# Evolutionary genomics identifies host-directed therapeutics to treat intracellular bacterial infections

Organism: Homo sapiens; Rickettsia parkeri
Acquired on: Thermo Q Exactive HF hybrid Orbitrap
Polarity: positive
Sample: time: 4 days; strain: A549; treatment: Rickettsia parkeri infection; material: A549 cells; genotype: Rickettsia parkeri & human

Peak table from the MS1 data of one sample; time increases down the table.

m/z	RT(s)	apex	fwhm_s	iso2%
300.1916	502	7.1e5	3	-
227.1002	502	4.1e5	3	-
112.1120	502	3.3e5	2	-
333.1054	502	2.7e5	4	-
129.1022	502	2.4e5	5	-
100.0757	503	1.8e6	3	-
201.0303	503	1.2e6	3	-
90.0549	503	1.1e6	28	-
639.3280	503	1.0e6	3	-
601.3340	503	5.7e5	8	-
136.0617	503	5.3e5	29	-
863.9597	503	3.9e5	3	-
368.2292	503	3.5e5	4	-
274.1509	503	3.0e5	3	-
328.1154	503	2.8e5	4	-
93.0740	503	2.5e6	3	-
361.2080	503	2.1e6	3	-
64.0159	503	1.2e6	11	-
362.1379	503	4.8e5	3	-
456.3179	504	9.4e5	4	-
120.0032	504	6.7e5	5	-
383.1898	504	4.1e5	3	-
648.3492	504	3.9e5	3	-
175.1076	504	3.4e5	5	-
427.2657	504	2.7e5	3	-
257.1732	505	6.7e5	5	-
269.1118	505	5.6e5	3	-
393.2494	505	3.8e5	4	-
422.1055	505	2.9e6	4	8
401.2141	505	8.4e5	3	-
101.5311	505	7.2e5	4	-
459.1820	505	5.3e5	3	-
101.5333	505	5.1e5	4	-
258.1098	505	4.6e5	4	-
302.1359	505	4.2e5	3	-
96.0444	505	2.5e5	5	-
93.0738	506	2.6e6	5	-
789.2741	506	2.5e6	3	11
100.0757	506	1.8e6	3	-
222.0970	506	1.5e6	3	-
204.0865	506	1.1e6	3	-
366.1391	506	6.9e5	4	-
138.0549	506	5.8e5	3	-
149.1172	506	2.3e5	40	-
268.1264	506	1.3e6	3	-
757.7043	506	5.5e5	3	-
262.1760	506	4.0e5	5	-
186.0759	506	3.4e5	3	-
144.0654	506	3.2e5	5	-
629.2871	506	3.0e5	2	-
284.1839	506	4.0e5	6	-
651.2692	506	3.7e5	2	-
360.1496	506	3.1e5	4	-
464.2614	506	2.8e5	4	-
429.2073	506	2.5e5	4	-
162.0759	507	9.9e5	5	-
241.6578	507	2.9e5	6	-
365.1049	507	5.5e5	3	-
252.1438	508	5.4e5	4	-
387.2711	508	3.4e5	5	-
198.0427	508	2.7e5	3	-
317.1816	508	2.3e6	3	-
310.1394	508	1.2e6	4	-
332.1212	508	5.7e5	3	-
77.0390	508	3.7e5	11	-
610.3291	509	3.2e5	8	-
164.9299	509	3.2e5	5	-
191.1025	509	1.9e6	3	-
267.0949	509	4.8e5	3	-
341.1816	509	4.3e5	12	-
265.0892	509	4.2e5	3	-
416.2862	509	3.2e5	6	-
214.1011	509	6.2e5	9	-
213.0843	509	5.6e5	3	-
274.1393	510	4.5e5	4	-
118.0862	510	2.1e6	23	-
287.2439	510	4.3e5	4	-
474.2667	511	9.3e5	5	-
418.2088	511	3.9e5	3	-
459.9610	511	2.5e5	4	-
375.2385	511	7.2e5	4	-
218.0671	511	1.1e6	3	-
287.1170	512	1.7e6	4	-
188.0350	512	1.4e6	3	-
373.2077	512	7.3e5	3	-
391.1633	512	6.5e5	3	-
361.1310	512	4.3e5	3	-
172.0907	512	3.4e5	3	-
579.2275	512	3.2e5	3	-
676.3690	512	2.4e5	3	-
195.0790	512	2.1e6	3	-
74.0964	512	2.0e6	26	-
212.0591	512	1.6e6	3	-
169.0719	512	1.5e6	3	-
346.1935	512	1.1e6	3	-
175.1027	512	9.8e5	3	-
368.1753	512	7.1e5	3	-
339.1492	512	6.0e5	3	-
170.0785	512	3.5e5	3	-
342.1664	512	3.0e5	4	-
